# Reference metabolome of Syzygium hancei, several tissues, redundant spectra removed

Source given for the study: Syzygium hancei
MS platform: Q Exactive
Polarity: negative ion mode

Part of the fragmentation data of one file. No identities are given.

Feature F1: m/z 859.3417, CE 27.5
mz <- c(96.9601, 335.1169, 291.0909, 336.1202, 255.1603, 79.9574, 95.9523, 292.0948, 165.0193, 195.0666, 122.9758)
y <- c(1000, 645, 345, 62, 60, 50, 31, 29, 22, 22, 20)

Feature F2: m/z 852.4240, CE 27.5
mz <- c(61.9883)
y <- c(1000)

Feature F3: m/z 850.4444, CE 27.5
mz <- c(61.9883, 209.1181)
y <- c(1000, 22)

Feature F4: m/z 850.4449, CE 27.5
mz <- c(61.9883)
y <- c(1000)

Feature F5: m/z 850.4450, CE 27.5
mz <- c(61.9883)
y <- c(1000)

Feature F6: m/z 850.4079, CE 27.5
mz <- c(61.9883)
y <- c(1000)

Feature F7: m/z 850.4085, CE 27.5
mz <- c(61.9884)
y <- c(1000)

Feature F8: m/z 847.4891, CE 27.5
mz <- c(80.9653, 847.4882, 225.0077, 94.9810, 79.9575, 164.9865, 71.0140, 152.9865, 78.9860, 148.9917, 134.9760, 122.9761, 87.0089, 125.0246, 85.0297, 106.9808, 101.0245, 63.9624, 206.9971, 255.2333)
y <- c(1000, 976, 216, 207, 193, 167, 108, 92, 87, 69, 66, 52, 50, 46, 45, 41, 36, 26, 26, 24)

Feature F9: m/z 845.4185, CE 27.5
mz <- c(88.9882, 60.9931, 89.0245, 88.0041)
y <- c(1000, 178, 43, 20)

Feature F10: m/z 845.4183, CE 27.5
mz <- c(88.9882, 60.9931, 89.0245, 88.0042)
y <- c(1000, 172, 41, 23)

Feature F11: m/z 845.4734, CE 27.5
mz <- c(80.9652, 845.4730, 79.9574, 94.9809, 225.0074, 164.9864, 71.0138, 148.9918, 78.9860, 134.9758, 152.9863, 122.9759, 85.0295, 87.0089, 101.0244, 125.0248, 206.9963, 106.9810, 255.2328, 96.9603, 61.9883)
y <- c(1000, 823, 245, 222, 170, 150, 107, 81, 76, 70, 68, 60, 40, 39, 36, 31, 29, 25, 24, 23, 20)

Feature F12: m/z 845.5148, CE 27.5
mz <- c(61.9883, 782.5191)
y <- c(1000, 41)

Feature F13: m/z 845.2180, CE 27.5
mz <- c(96.9602, 265.0751, 221.0853, 266.0783, 79.9572, 185.1184)
y <- c(1000, 836, 52, 47, 23, 20)

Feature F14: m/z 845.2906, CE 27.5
mz <- c(96.9602, 307.0857, 79.9574, 308.0888, 227.1292, 300.9989)
y <- c(1000, 764, 281, 55, 45, 38)

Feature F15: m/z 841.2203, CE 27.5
mz <- c(300.9990, 302.0026, 229.0141, 283.9966, 185.0241, 201.0196, 299.9913)
y <- c(1000, 95, 34, 28, 25, 21, 21)

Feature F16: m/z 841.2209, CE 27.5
mz <- c(300.9991, 302.0026, 383.0073, 229.0143, 125.0246, 185.0242, 299.9919, 283.9965)
y <- c(1000, 105, 35, 34, 29, 27, 27, 25)

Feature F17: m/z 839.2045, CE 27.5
mz <- c(300.9989, 302.0024, 229.0143, 283.9964, 185.0247, 299.9910)
y <- c(1000, 84, 32, 25, 22, 21)

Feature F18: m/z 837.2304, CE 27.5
mz <- c(417.1039, 152.0116, 108.0218, 109.0298, 418.1080, 419.1182, 241.0724, 153.0163, 123.0089, 151.0401, 125.0243, 163.0399, 300.9997)
y <- c(1000, 627, 318, 112, 110, 46, 38, 29, 27, 26, 21, 21, 21)

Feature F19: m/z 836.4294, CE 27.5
mz <- c(61.9883)
y <- c(1000)

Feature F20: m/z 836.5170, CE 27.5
mz <- c(61.9883)
y <- c(1000)

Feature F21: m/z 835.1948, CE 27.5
mz <- c(447.0570, 299.9911, 300.9984, 448.0604, 96.9600, 125.0244, 302.0027, 169.0139)
y <- c(1000, 989, 382, 113, 27, 27, 26, 20)

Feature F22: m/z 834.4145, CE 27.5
mz <- c(61.9884, 209.1184, 71.0139)
y <- c(1000, 49, 24)

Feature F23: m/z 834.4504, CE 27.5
mz <- c(61.9883)
y <- c(1000)

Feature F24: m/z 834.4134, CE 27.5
mz <- c(61.9883)
y <- c(1000)

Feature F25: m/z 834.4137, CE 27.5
mz <- c(61.9883)
y <- c(1000)

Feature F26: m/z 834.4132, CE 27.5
mz <- c(61.9883)
y <- c(1000)

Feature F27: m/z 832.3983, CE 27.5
mz <- c(61.9884)
y <- c(1000)

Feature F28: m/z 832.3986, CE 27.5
mz <- c(61.9883, 209.1183)
y <- c(1000, 23)

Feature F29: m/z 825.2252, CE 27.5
mz <- c(300.9990, 302.0025, 229.0148, 299.9912, 185.0246, 283.9964)
y <- c(1000, 92, 34, 30, 25, 25)

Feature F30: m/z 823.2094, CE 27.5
mz <- c(300.9990, 302.0024, 229.0145, 283.9964, 185.0246, 299.9912, 201.0200)
y <- c(1000, 95, 33, 27, 24, 24, 23)

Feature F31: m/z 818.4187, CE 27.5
mz <- c(61.9883)
y <- c(1000)

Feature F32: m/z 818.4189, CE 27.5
mz <- c(61.9884)
y <- c(1000)

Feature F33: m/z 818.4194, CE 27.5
mz <- c(61.9883, 80.9652)
y <- c(1000, 27)

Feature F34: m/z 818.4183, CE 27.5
mz <- c(61.9883)
y <- c(1000)

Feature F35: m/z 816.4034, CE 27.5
mz <- c(61.9883)
y <- c(1000)

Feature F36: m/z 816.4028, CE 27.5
mz <- c(61.9884)
y <- c(1000)

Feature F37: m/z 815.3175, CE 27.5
mz <- c(96.9601, 291.0909, 292.0939, 211.1336, 79.9573)
y <- c(1000, 790, 63, 32, 27)

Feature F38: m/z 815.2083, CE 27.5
mz <- c(249.0803, 96.9602, 250.0836, 79.9573, 95.9522)
y <- c(1000, 524, 63, 26, 20)

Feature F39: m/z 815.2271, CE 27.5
mz <- c(443.1191, 169.0143, 125.0246, 371.0984, 444.1223, 291.1085, 121.0296, 123.0090, 151.0038, 71.0139, 59.0138, 249.0622, 111.0453, 85.0296, 300.9995, 113.0247, 271.0467, 313.0562, 107.0139, 139.0038, 211.0248, 89.0245, 168.0063, 101.0244, 95.0138, 129.0562)
y <- c(1000, 200, 147, 134, 110, 84, 83, 79, 54, 50, 42, 42, 38, 37, 35, 33, 33, 31, 29, 26, 26, 24, 22, 21, 20, 20)

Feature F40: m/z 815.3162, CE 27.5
mz <- c(96.9601, 291.0908, 292.0937, 79.9571)
y <- c(1000, 702, 65, 22)

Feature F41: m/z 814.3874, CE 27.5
mz <- c(61.9883)
y <- c(1000)

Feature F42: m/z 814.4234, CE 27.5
mz <- c(61.9883)
y <- c(1000)

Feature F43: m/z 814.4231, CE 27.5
mz <- c(61.9883)
y <- c(1000)

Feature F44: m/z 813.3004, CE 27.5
mz <- c(96.9601, 291.0910, 292.0942, 79.9574, 211.1340)
y <- c(1000, 763, 65, 26, 24)

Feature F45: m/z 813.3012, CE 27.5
mz <- c(96.9602, 291.0909, 292.0943, 79.9573)
y <- c(1000, 601, 44, 20)

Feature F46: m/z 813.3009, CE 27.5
mz <- c(96.9602, 291.0911, 292.0945, 291.1254)
y <- c(1000, 506, 35, 28)

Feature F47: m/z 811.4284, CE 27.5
mz <- c(145.0297, 649.3745, 117.0347, 650.3781, 88.9882, 119.0503, 163.0402, 146.0330, 811.4290, 60.9931, 61.9884)
y <- c(1000, 853, 264, 222, 143, 90, 56, 45, 30, 29, 22)

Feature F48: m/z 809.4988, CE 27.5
mz <- c(70.1212, 70.1253, 98.1996, 270.7222, 123.3876, 210.4602, 638.8896, 423.1256, 80.7687, 64.4753, 72.8569)
y <- c(1000, 700, 503, 428, 389, 371, 358, 343, 340, 327, 310)

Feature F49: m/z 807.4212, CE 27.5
mz <- c(80.9652, 807.4145, 225.0073, 94.9808, 79.9574, 164.9864, 61.9883, 152.9964, 571.2905, 78.9592, 71.0141, 148.9905, 134.9751, 122.9754, 78.9855, 125.0240, 343.2459, 152.9852, 197.1177, 225.1477, 253.2151, 283.2625, 171.1025, 106.9813, 206.9963, 85.0294, 81.0343, 73.0291)
y <- c(1000, 993, 275, 235, 193, 178, 130, 122, 121, 99, 91, 83, 72, 66, 58, 56, 55, 53, 51, 48, 46, 45, 44, 37, 34, 31, 29, 24)

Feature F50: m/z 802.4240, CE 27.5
mz <- c(61.9884)
y <- c(1000)

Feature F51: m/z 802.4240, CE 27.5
mz <- c(61.9883)
y <- c(1000)
